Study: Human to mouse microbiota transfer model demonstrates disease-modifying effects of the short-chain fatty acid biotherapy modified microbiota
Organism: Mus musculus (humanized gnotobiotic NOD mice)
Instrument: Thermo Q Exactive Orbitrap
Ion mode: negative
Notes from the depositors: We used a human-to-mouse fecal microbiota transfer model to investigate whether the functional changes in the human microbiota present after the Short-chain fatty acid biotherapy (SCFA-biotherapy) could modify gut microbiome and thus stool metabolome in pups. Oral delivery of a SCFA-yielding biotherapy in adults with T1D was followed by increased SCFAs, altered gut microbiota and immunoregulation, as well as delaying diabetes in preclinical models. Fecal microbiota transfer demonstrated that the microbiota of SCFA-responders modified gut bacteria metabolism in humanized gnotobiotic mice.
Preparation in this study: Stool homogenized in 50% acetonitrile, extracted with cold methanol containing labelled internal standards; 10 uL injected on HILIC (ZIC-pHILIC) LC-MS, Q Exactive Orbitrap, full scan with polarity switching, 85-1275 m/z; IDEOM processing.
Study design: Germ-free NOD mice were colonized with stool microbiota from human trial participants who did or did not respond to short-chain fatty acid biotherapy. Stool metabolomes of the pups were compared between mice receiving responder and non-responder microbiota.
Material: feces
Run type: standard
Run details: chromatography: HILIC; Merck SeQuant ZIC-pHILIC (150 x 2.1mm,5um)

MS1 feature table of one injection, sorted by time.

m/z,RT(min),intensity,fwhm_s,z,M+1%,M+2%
163.062,7.65,1.2e5,4,-,-,-
145.051,7.65,9.0e4,4,-,-,-
159.066,7.65,8.3e4,16,-,-,-
192.067,7.65,7.5e4,4,-,-,-
175.062,7.65,5.6e4,8,-,-,-
120.057,7.65,5.4e4,6,-,-,-
201.077,7.65,3.9e4,21,-,-,-
188.035,7.67,1.2e5,14,1,14,-
134.047,7.70,5.6e4,18,-,-,-
144.045,7.72,7.5e4,17,-,-,-
156.067,7.72,3.8e4,123,-,-,-
158.944,7.72,3.0e4,164,-,-,-
168.999,7.77,1.2e5,14,-,-,-
160.040,7.77,7.4e4,16,-,-,-
325.083,7.78,3.8e4,19,-,-,-
204.030,7.83,4.5e4,13,-,-,-
90.971,7.85,1.6e5,13,-,-,-
272.019,7.85,2.9e4,17,-,-,-
178.815,7.88,3.1e4,121,-,-,-
356.001,7.94,3.0e4,163,-,-,-
100.978,7.94,2.9e4,10,-,-,-
117.019,7.99,6.7e4,22,-,-,-
205.062,7.99,3.6e4,17,-,-,-
587.059,7.99,3.3e4,24,-,-,-
503.077,8.02,5.8e4,20,1,27,-
295.081,8.07,5.1e4,19,-,-,-
339.071,8.09,6.6e4,20,-,-,-
397.112,8.10,5.6e4,20,-,-,-
375.131,8.12,1.2e5,22,1,21,-
481.095,8.12,5.4e4,18,-,-,-
92.050,8.14,4.3e4,11,-,-,-
241.073,8.14,2.9e4,20,-,-,-
285.052,8.15,5.9e4,14,-,-,-
145.014,8.17,4.6e4,13,-,-,-
163.062,8.18,5.9e4,5,-,-,-
192.067,8.18,5.0e4,4,-,-,-
227.129,8.20,5.6e4,14,-,-,-
123.989,8.20,3.3e4,59,-,-,-
100.978,8.25,3.1e4,26,-,-,-
197.046,8.25,3.0e4,16,-,-,-
285.937,8.28,8.1e4,18,-,-,-
188.035,8.30,3.1e4,15,-,-,-
353.925,8.33,3.3e4,12,-,-,-
201.017,8.35,7.1e4,13,-,-,-
346.974,8.36,4.1e4,16,-,-,-
107.050,8.38,5.9e4,16,-,-,-
412.945,8.38,4.2e4,12,-,-,-
361.873,8.38,3.3e4,25,-,-,-
452.938,8.38,3.2e4,11,-,-,-
373.920,8.38,3.1e4,12,-,-,-
241.009,8.39,5.1e4,12,-,-,-
95.980,8.41,1.0e5,71,-,-,-
165.056,8.41,9.3e4,14,-,-,-
306.981,8.41,5.2e4,15,-,-,-
162.077,8.42,3.8e4,14,-,-,-
523.939,8.44,3.0e4,89,-,-,-
111.031,8.46,3.3e4,6,-,-,-
148.063,8.47,3.3e4,16,-,-,-
195.998,8.49,7.4e4,13,-,-,-
112.017,8.50,6.0e4,12,-,-,-
278.959,8.50,2.9e4,11,-,-,-
172.994,8.52,1.3e5,12,-,-,-
196.017,8.52,4.3e4,15,-,-,-
133.002,8.54,3.8e4,13,-,-,-
129.019,8.54,3.5e4,18,-,-,-
245.029,8.54,2.9e4,10,-,-,-
195.002,8.55,1.1e5,13,-,-,-
208.062,8.55,7.0e4,17,-,-,-
111.028,8.55,6.1e4,10,-,-,-
111.006,8.55,5.4e4,6,-,-,-
111.013,8.55,4.2e4,8,-,-,-
556.797,8.55,3.3e4,61,-,-,-
344.854,8.55,3.1e4,35,-,-,-
238.966,8.57,4.3e4,14,-,-,-
802.740,8.57,3.8e4,93,-,-,-
470.838,8.57,3.6e4,11,-,-,-
146.028,8.57,3.5e4,9,-,-,-
312.876,8.57,3.4e4,74,-,-,-
384.923,8.57,3.1e4,14,-,-,-
312.011,8.62,8.8e4,193,-,-,-
223.798,8.62,2.9e4,59,-,-,-
131.071,8.63,4.6e4,28,-,-,-
622.755,8.63,3.4e4,11,-,-,-
668.764,8.63,3.2e4,89,-,-,-
153.032,8.63,3.1e4,10,-,-,-
219.107,8.65,9.9e4,14,-,-,-
185.607,8.65,6.3e4,33,-,-,-
456.860,8.65,3.0e4,61,-,-,-
109.029,8.68,7.9e4,14,-,-,-
540.814,8.68,6.1e4,111,-,-,-
87.009,8.68,3.8e4,19,-,-,-
230.936,8.68,3.0e4,82,-,-,-
240.085,8.70,4.8e4,12,-,-,-
410.825,8.70,4.7e4,63,-,-,-
246.942,8.70,3.4e4,21,-,-,-
215.129,8.74,5.1e4,13,-,-,-
134.047,8.74,3.2e4,15,-,-,-
200.002,8.76,4.6e4,13,-,-,-
505.991,8.76,3.1e4,66,-,-,-
100.978,8.76,2.9e4,12,-,-,-
